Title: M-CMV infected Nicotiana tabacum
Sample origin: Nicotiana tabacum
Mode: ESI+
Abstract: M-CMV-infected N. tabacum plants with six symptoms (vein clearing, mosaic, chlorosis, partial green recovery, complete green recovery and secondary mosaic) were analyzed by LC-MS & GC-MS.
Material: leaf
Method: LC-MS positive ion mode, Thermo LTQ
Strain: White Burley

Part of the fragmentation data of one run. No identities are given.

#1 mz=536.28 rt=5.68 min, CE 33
strong (>30%): 281.16 298.82 503.17 519.14
medium (5-30%): 415.16 518.52
weak (<5%): 221.24 297.18 341.28 520.12

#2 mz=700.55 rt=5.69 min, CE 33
strong (>30%): 357.36 429.30 669.74 683.58
medium (5-30%): 358.36 375.15 430.53 681.49 682.72
weak (<5%): 269.16 339.39 385.27 411.50 412.82 413.45 445.69 491.54 497.75 537.65 665.06 667.60

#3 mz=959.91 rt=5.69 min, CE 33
strong (>30%): 681.57
medium (5-30%): 519.57 682.62 797.68
weak (<5%): 405.24 520.53 798.78

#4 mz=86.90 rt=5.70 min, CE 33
strong (>30%): 86.91
medium (5-30%): 86.05

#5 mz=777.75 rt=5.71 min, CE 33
strong (>30%): 495.53 523.48
medium (5-30%): 496.53 521.47 524.54
weak (<5%): 497.64 498.59

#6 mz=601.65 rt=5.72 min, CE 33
strong (>30%): 583.57
medium (5-30%): 221.19 301.36 393.40 491.54 509.45 520.52 565.58 584.57
weak (<5%): 203.08 207.11 209.08 247.18 286.23 287.10 299.27 300.36 367.48 375.33 377.40 392.73 399.42 425.42 427.59 435.60 442.57 464.45 521.70

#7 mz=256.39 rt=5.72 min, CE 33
strong (>30%): 87.88 101.95 115.99
medium (5-30%): 82.91 93.07 94.90 96.93 100.02 110.97 129.96 134.96 144.10 158.12 172.15 186.16 200.22 214.27
weak (<5%): 80.98 84.92 85.91 88.91 103.11 107.00 109.17 113.92 120.95 149.20 201.26

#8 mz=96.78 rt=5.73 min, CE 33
strong (>30%): 95.84
medium (5-30%): 97.01

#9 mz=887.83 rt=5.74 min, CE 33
strong (>30%): 591.50 607.39 609.47
medium (5-30%): 531.43 547.53 592.53 608.44 610.55 857.82 858.86 869.69 870.72
weak (<5%): 283.12 532.39 548.58 549.62 559.45 575.45 606.22 859.95

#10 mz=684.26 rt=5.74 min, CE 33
strong (>30%): 341.06 429.05
medium (5-30%): 325.19 355.13 358.97
weak (<5%): 207.04 221.22 251.00 267.21 269.16 281.24 285.00 295.26 298.84 358.26 371.17 413.25 430.10 445.12 489.27 664.73 665.71 666.76

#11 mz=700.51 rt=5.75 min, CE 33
strong (>30%): 357.37 429.40 681.35 683.36
medium (5-30%): 358.46 375.38 430.41 669.45 682.62
weak (<5%): 251.13 269.32 339.35 369.51 374.70 383.41 393.30 411.55 421.16 447.44 519.58 523.52 543.16 571.61 631.31 633.06 663.78 665.67 680.47

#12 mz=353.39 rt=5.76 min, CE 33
strong (>30%): 279.09 299.27 322.35 335.50 336.55
medium (5-30%): 111.91 121.00 131.23 161.00 185.21 216.70 226.03 226.97 237.47 240.93 263.43 269.30 280.54 295.46 297.41 303.47 307.37 324.14 325.41 338.15

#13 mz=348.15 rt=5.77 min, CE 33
strong (>30%): 331.11
weak (<5%): 313.37

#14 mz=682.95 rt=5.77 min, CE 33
strong (>30%): 519.59 664.74 665.81 667.42
medium (5-30%): 347.19 349.37 368.66 369.35 370.42 371.43 413.37 416.47 426.22 427.48 497.39 502.72 520.59 585.11 585.78 613.23 635.61 637.67 647.48 649.34 651.26 653.62 663.42 668.62

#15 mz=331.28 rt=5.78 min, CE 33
strong (>30%): 313.38

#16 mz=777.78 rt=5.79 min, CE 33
strong (>30%): 497.41 521.55
medium (5-30%): 498.51 522.49
weak (<5%): 719.58

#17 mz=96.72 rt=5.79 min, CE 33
strong (>30%): 95.92
medium (5-30%): 96.89

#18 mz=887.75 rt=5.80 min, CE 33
strong (>30%): 591.45 607.51 609.54 869.63
medium (5-30%): 531.40 547.46 592.46 608.51 610.64 857.79 870.69
weak (<5%): 283.09 532.57 548.50 559.49 575.43 605.81 858.80

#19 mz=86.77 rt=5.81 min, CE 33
strong (>30%): 86.94
medium (5-30%): 86.08

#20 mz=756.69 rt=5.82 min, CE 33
strong (>30%): 455.42 478.77 483.57 496.01 500.44 551.83 721.83 738.59
medium (5-30%): 431.74 439.56 453.42 456.55 482.65 497.60 501.47 509.65 619.33 675.90 687.32 688.61 695.53 709.79 719.50 720.61 723.80 724.78 737.10 739.45

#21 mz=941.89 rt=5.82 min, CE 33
strong (>30%): 659.57 685.64
medium (5-30%): 497.46 660.56 686.68 779.81
weak (<5%): 347.37 405.33 498.53 523.52 780.79

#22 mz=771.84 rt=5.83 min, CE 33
strong (>30%): 493.37 519.53
medium (5-30%): 494.43 520.51
weak (<5%): 491.47

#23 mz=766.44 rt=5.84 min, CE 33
strong (>30%): 482.41 483.42 584.82 587.75 746.84
medium (5-30%): 335.28 449.72 492.52 493.49 495.52 497.50 500.53 509.62 510.52 511.47 569.70 585.91 593.75 602.72 603.84 697.24 733.00 735.77 747.83 748.97
weak (<5%): 289.08 307.31 309.30

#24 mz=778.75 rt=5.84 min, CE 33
strong (>30%): 719.66
medium (5-30%): 495.47 496.64 497.52 521.57 522.63 523.66 595.69 596.72 720.56
weak (<5%): 498.61 520.94 573.71

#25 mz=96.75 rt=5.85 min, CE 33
strong (>30%): 97.00
weak (<5%): 69.04

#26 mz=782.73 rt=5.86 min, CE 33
strong (>30%): 481.56 497.44 498.49 523.72 524.66 721.52 765.02
medium (5-30%): 303.53 477.73 499.22 502.50 505.35 509.53 519.55 520.55 521.55 525.57 537.79 588.89 597.67 602.77 720.59 722.60 736.55 747.72 758.69 764.00 765.69

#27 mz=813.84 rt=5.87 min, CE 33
strong (>30%): 519.48 535.49
medium (5-30%): 520.47 536.43
weak (<5%): 651.69 743.62 744.76

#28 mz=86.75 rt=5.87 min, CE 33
strong (>30%): 86.94

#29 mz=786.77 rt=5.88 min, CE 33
strong (>30%): 491.47 535.54
medium (5-30%): 492.49 493.63 507.50 519.54 536.56
weak (<5%): 483.54 484.50 494.58 502.58 503.72 504.61 505.51 506.73 509.48 511.44 520.54 524.38 533.53 537.59 561.60 741.66 749.24 750.09 751.08 767.48 768.60

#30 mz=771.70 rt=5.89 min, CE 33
strong (>30%): 491.37 492.58 493.46 519.53 521.56
medium (5-30%): 494.35 520.60 522.63 573.74
weak (<5%): 311.56 337.42 469.75 574.73 590.87 591.62 592.78 609.59
